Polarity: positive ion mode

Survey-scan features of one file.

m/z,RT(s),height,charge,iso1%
700.659,924,3.9e1,-,-
117.964,924,3.7e1,-,-
186.982,925,1.4e2,-,-
624.614,925,9.6e1,-,-
567.550,925,9.6e1,-,-
540.434,925,9.1e1,-,-
512.406,925,8.6e1,-,-
357.260,925,5.6e1,-,-
514.525,925,5.0e1,-,-
302.893,925,4.1e1,-,-
533.362,925,3.9e1,-,-
420.349,925,3.7e1,-,-
507.458,925,1.5e2,-,-
573.490,925,1.0e2,-,-
423.350,925,8.8e1,-,-
487.376,925,7.9e1,-,-
609.601,925,7.7e1,-,-
822.519,925,6.1e1,-,-
380.324,925,6.0e1,-,-
696.616,925,4.5e1,-,-
313.241,925,4.2e1,-,-
489.332,925,4.0e1,-,-
559.490,926,8.7e1,-,-
141.958,926,6.3e1,-,-
649.629,926,5.5e1,-,-
569.470,926,5.1e1,-,-
716.533,926,4.6e1,-,-
494.795,926,4.5e1,-,-
760.565,926,4.1e1,-,-
795.519,926,4.1e1,-,-
602.546,926,1.3e2,-,-
815.472,926,1.0e2,-,-
491.430,926,9.3e1,-,-
477.411,926,7.7e1,-,-
439.391,926,7.4e1,-,-
396.328,926,7.3e1,-,-
619.581,926,7.0e1,-,-
245.880,926,6.4e1,-,-
463.391,926,6.3e1,-,-
631.579,926,6.0e1,-,-
513.395,926,5.4e1,-,-
616.450,926,5.0e1,-,-
397.342,926,4.5e1,-,-
583.589,926,4.4e1,-,-
444.343,926,4.1e1,-,-
584.496,927,1.4e2,-,-
456.444,927,1.0e2,-,-
513.504,927,8.3e1,-,-
465.406,927,8.3e1,-,-
450.401,927,8.1e1,-,-
621.590,927,7.5e1,-,-
514.513,927,7.2e1,-,-
421.342,927,6.6e1,-,-
437.370,927,6.0e1,-,-
433.343,927,5.9e1,-,-
652.660,927,5.7e1,-,-
494.804,927,5.2e1,-,-
597.599,927,4.8e1,-,-
703.524,927,4.8e1,-,-
481.442,927,1.1e2,-,-
462.394,927,8.7e1,-,-
485.474,927,7.5e1,-,-
663.632,927,5.3e1,-,-
453.776,927,4.8e1,-,-
542.565,927,4.0e1,-,-
660.622,928,9.8e1,-,-
822.507,928,6.7e1,-,-
501.408,928,6.0e1,-,-
593.276,928,5.2e1,-,-
461.373,928,4.8e1,-,-
101.011,928,4.5e1,-,-
286.903,928,4.4e1,-,-
630.579,929,1.3e2,-,-
634.612,929,1.1e2,-,-
488.410,929,8.4e1,-,-
540.426,929,6.9e1,-,-
475.384,929,6.4e1,-,-
527.424,929,6.3e1,-,-
440.421,929,6.0e1,-,-
698.620,929,5.6e1,-,-
459.348,929,5.6e1,-,-
555.552,929,5.5e1,-,-
302.898,929,4.8e1,-,-
563.520,929,1.3e2,-,-
498.390,929,9.9e1,-,-
450.395,929,9.8e1,-,-
545.473,929,9.6e1,-,-
642.563,929,9.0e1,-,-
778.486,929,7.1e1,-,-
637.622,929,6.6e1,-,-
613.521,929,6.1e1,-,-
449.373,929,6.0e1,-,-
394.339,929,6.0e1,-,-
286.903,929,4.4e1,-,-
570.590,929,4.2e1,-,-
760.554,929,3.9e1,-,-
271.275,930,9.1e1,-,-
426.399,930,5.8e1,-,-
322.295,930,3.7e1,-,-
674.628,930,8.2e1,1,56
282.275,930,5.7e1,-,-
600.518,931,1.3e2,-,-
644.587,931,1.0e2,-,-
702.532,931,9.4e1,-,-
453.408,931,8.8e1,-,-
487.368,931,8.1e1,-,-
635.614,931,6.7e1,-,-
379.300,931,5.7e1,-,-
581.417,931,4.5e1,-,-
351.264,931,4.2e1,-,-
354.286,931,3.8e1,-,-
141.985,931,1.2e2,-,-
445.321,931,9.9e1,-,-
477.405,931,9.1e1,-,-
411.353,931,7.5e1,-,-
676.654,931,7.4e1,-,-
684.605,931,6.9e1,-,-
500.505,931,6.7e1,-,-
391.286,931,6.3e1,-,-
638.646,931,6.0e1,-,-
783.456,931,5.0e1,-,-
704.683,931,3.8e1,-,-
533.476,932,1.3e2,-,-
591.551,932,1.1e2,-,-
650.629,932,1.1e2,-,-
486.393,932,5.7e1,-,-
619.418,932,4.5e1,-,-
464.413,932,1.4e2,-,-
505.443,932,1.1e2,-,-
436.379,932,8.8e1,-,-
585.497,932,7.3e1,-,-
145.960,932,6.6e1,-,-
425.365,932,6.4e1,-,-
460.377,932,6.2e1,-,-
371.270,932,4.5e1,-,-
659.619,932,4.2e1,-,-
158.967,932,4.2e1,-,-
533.351,932,3.9e1,-,-
657.599,932,3.8e1,-,-
707.463,932,3.7e1,-,-
395.341,932,3.7e1,-,-
511.489,933,1.5e2,-,-
186.979,933,1.2e2,-,-
581.569,933,1.1e2,-,-
542.543,933,7.2e1,-,-
568.460,933,6.4e1,-,-
747.555,933,5.2e1,-,-
673.629,933,4.3e1,-,-
377.304,933,3.9e1,-,-
622.611,933,1.5e2,-,-
607.578,933,8.6e1,-,-
583.586,933,5.5e1,-,-
704.494,933,3.6e1,-,-
410.348,934,1.2e2,-,-
584.488,934,1.2e2,-,-
575.518,934,1.2e2,-,-
491.420,934,8.6e1,-,-
513.503,934,8.4e1,-,-
649.635,934,6.3e1,-,-
429.318,934,4.2e1,-,-
702.667,934,4.2e1,-,-
313.234,934,4.1e1,-,-
493.444,934,1.2e2,-,-
628.551,934,1.0e2,-,-
557.466,934,8.6e1,-,-
142.993,934,7.0e1,-,-
501.397,934,5.8e1,-,-
363.283,934,5.4e1,-,-
678.238,934,4.2e1,-,-
686.165,934,3.7e1,-,-
454.427,935,1.4e2,-,-
481.447,935,1.2e2,-,-
423.354,935,8.1e1,-,-
746.552,935,6.9e1,-,-
641.548,935,6.4e1,-,-
421.342,935,6.2e1,-,-
663.639,935,6.0e1,-,-
596.496,935,5.8e1,-,-
625.633,935,5.0e1,-,-
628.467,935,4.9e1,-,-
419.320,935,4.8e1,-,-
648.622,935,1.2e2,-,-
650.642,935,1.0e2,-,-
545.467,935,9.8e1,-,-
810.514,935,8.0e1,1,60
500.408,935,7.9e1,-,-
459.345,935,7.4e1,-,-
746.536,935,7.0e1,-,-
439.385,935,6.6e1,-,-
541.430,935,5.7e1,-,-
471.469,935,5.1e1,-,-
751.500,935,4.8e1,-,-
476.415,936,1.1e2,-,-
527.527,936,9.2e1,-,-
626.542,936,7.9e1,-,-
485.481,936,7.9e1,-,-
442.424,936,6.7e1,-,-
397.330,936,5.2e1,-,-
415.298,936,4.8e1,-,-
655.564,936,4.5e1,-,-
791.570,936,4.2e1,-,-
102.089,936,3.9e1,-,-
598.518,936,1.4e2,-,-
638.626,936,9.8e1,-,-
512.401,936,8.6e1,-,-
582.576,937,1.4e2,-,-
526.418,937,1.4e2,-,-
186.981,937,1.3e2,-,-
531.453,937,9.7e1,-,-
465.398,937,9.6e1,-,-
467.429,937,8.7e1,-,-
635.602,937,8.1e1,-,-
617.565,937,7.7e1,-,-
676.663,937,7.7e1,-,-
391.291,937,6.4e1,-,-
486.489,937,6.4e1,-,-
714.653,937,5.1e1,-,-
744.549,937,4.3e1,-,-
302.901,937,3.7e1,-,-
622.606,937,1.5e2,-,-
650.632,937,1.2e2,-,-
516.442,937,1.2e2,-,-
567.557,937,1.1e2,-,-
223.989,937,1.0e2,-,-
658.497,937,1.0e2,-,-
702.521,937,9.7e1,-,-
528.531,937,6.8e1,-,-
654.571,937,6.8e1,-,-
486.384,937,6.4e1,-,-
461.375,937,6.2e1,-,-
500.504,937,5.7e1,-,-
577.368,937,4.5e1,-,-
689.656,937,4.5e1,-,-
241.886,937,4.2e1,-,-
351.265,937,4.1e1,-,-
457.451,937,3.9e1,-,-
284.908,938,9.2e1,-,-
543.448,938,9.0e1,-,-
513.513,938,8.5e1,-,-
599.509,938,8.5e1,-,-
585.489,938,7.8e1,-,-
698.608,938,7.5e1,-,-
684.608,938,6.8e1,-,-
678.663,938,6.7e1,-,-
514.421,938,6.7e1,-,-
282.279,938,6.5e1,-,-
425.361,938,6.1e1,-,-
363.286,938,5.0e1,-,-
472.477,938,4.9e1,-,-
409.355,938,4.7e1,-,-
286.904,938,4.5e1,-,-
412.383,938,4.4e1,-,-
453.783,938,4.1e1,-,-
511.386,938,4.0e1,-,-
716.682,938,3.7e1,-,-
595.578,938,1.0e2,-,-
517.435,938,9.7e1,-,-
514.516,938,7.0e1,-,-
652.554,938,4.9e1,-,-
407.332,938,4.6e1,-,-
458.455,938,4.4e1,-,-
336.294,938,3.8e1,-,-
571.466,939,9.8e1,-,-
145.958,939,8.1e1,-,-
384.345,939,7.4e1,-,-
664.653,939,7.4e1,-,-
485.486,939,7.2e1,-,-
513.408,939,6.9e1,-,-
515.420,939,6.8e1,-,-
616.452,939,6.7e1,-,-
569.457,939,6.4e1,-,-
245.884,939,5.1e1,-,-
677.671,939,4.6e1,-,-
353.286,939,3.9e1,-,-
568.563,939,1.5e2,-,-
338.339,939,1.5e2,-,-
464.408,939,1.3e2,-,-
456.444,939,9.4e1,-,-
455.425,939,7.4e1,-,-
527.422,939,6.4e1,-,-
687.638,939,4.3e1,-,-
600.535,940,1.3e2,-,-
624.622,940,1.1e2,1,55
603.546,940,1.0e2,-,-
488.406,940,9.3e1,-,-
623.618,940,8.3e1,-,-
672.627,940,8.0e1,-,-
429.313,940,4.7e1,-,-
410.353,940,1.2e2,-,-
519.460,940,1.2e2,-,-
440.416,940,8.0e1,-,-
799.532,940,3.7e1,-,-
544.478,941,1.5e2,-,-
499.496,941,8.4e1,-,-
380.326,941,7.8e1,-,-
654.587,941,7.4e1,-,-
391.283,941,6.1e1,-,-
489.326,941,5.1e1,-,-
457.347,941,4.6e1,-,-
631.570,941,7.5e1,-,-
554.432,941,5.7e1,-,-
434.361,941,5.7e1,-,-
354.294,941,4.3e1,-,-
438.384,942,1.4e2,-,-
447.354,942,8.5e1,-,-
379.298,942,8.3e1,-,-
637.633,942,7.0e1,-,-
443.335,942,6.6e1,-,-
668.269,942,6.6e1,-,-
141.960,942,6.1e1,-,-
420.346,942,5.3e1,-,-
245.878,942,5.2e1,-,-
458.467,942,3.9e1,-,-
352.299,942,3.8e1,-,-
533.476,942,1.3e2,-,-
423.346,942,9.2e1,-,-
623.606,942,8.7e1,-,-
684.596,942,8.3e1,-,-
448.380,942,7.2e1,-,-
475.391,942,7.1e1,-,-
462.397,943,8.9e1,-,-
366.314,943,8.9e1,-,-
514.432,943,7.4e1,-,-
597.482,943,5.2e1,-,-
407.329,943,5.1e1,-,-
638.632,943,1.1e2,-,-
517.435,943,1.0e2,-,-
437.373,943,8.9e1,-,-
467.429,943,8.6e1,-,-
654.581,943,8.6e1,-,-
461.370,943,6.8e1,-,-
692.674,943,5.5e1,-,-
471.461,943,4.8e1,-,-
622.612,944,1.5e2,-,-
458.454,944,4.1e1,-,-
393.320,944,3.8e1,-,-
542.441,944,1.5e2,-,-
636.621,944,1.5e2,-,-
519.462,944,1.3e2,-,-
621.595,944,1.1e2,-,-
656.590,944,9.5e1,-,-
633.596,944,8.9e1,-,-
652.653,944,7.2e1,-,-
641.560,944,6.2e1,-,-
474.389,944,6.1e1,-,-
932.607,944,5.3e1,-,-
313.240,944,4.8e1,-,-
663.434,944,4.0e1,-,-
511.491,945,1.5e2,-,-
664.660,945,9.3e1,-,-
690.663,945,8.4e1,-,-
540.427,945,7.1e1,-,-
597.598,945,6.9e1,-,-
661.615,945,6.7e1,-,-
583.491,945,6.6e1,-,-
282.276,945,5.1e1,-,-
415.302,945,5.1e1,-,-
396.328,945,1.1e2,-,-
243.882,945,1.0e2,-,-
672.610,945,8.8e1,-,-
515.412,945,7.8e1,-,-
448.380,945,7.6e1,-,-
460.378,945,7.3e1,-,-
686.634,945,6.8e1,-,-
663.649,945,5.1e1,-,-
371.273,945,4.6e1,-,-
680.686,945,4.6e1,-,-
505.434,946,1.1e2,-,-
243.885,946,9.4e1,-,-
746.537,946,8.3e1,1,60
380.317,946,7.5e1,-,-
441.341,946,6.4e1,-,-
611.611,946,5.7e1,-,-
556.575,946,5.6e1,-,-
377.307,946,5.5e1,-,-
354.186,946,4.7e1,-,-
398.214,946,4.3e1,-,-
503.417,946,9.8e1,-,-
451.393,946,8.1e1,-,-
659.502,946,7.1e1,-,-
291.251,946,6.7e1,-,-
682.612,946,6.4e1,-,-
703.522,946,6.0e1,-,-
428.412,946,4.9e1,-,-
619.442,946,4.5e1,-,-
645.471,946,4.2e1,-,-
553.413,946,3.9e1,-,-
706.695,946,3.8e1,-,-
589.534,947,1.3e2,-,-
516.445,947,1.2e2,-,-
619.584,947,1.1e2,-,-
445.322,947,1.1e2,-,-
500.502,947,6.4e1,-,-
744.567,947,5.5e1,-,-
570.589,947,5.0e1,-,-
718.695,947,4.9e1,-,-
398.356,947,4.1e1,-,-
497.474,947,1.4e2,-,-
610.606,947,1.4e2,-,-
658.617,947,9.7e1,-,-
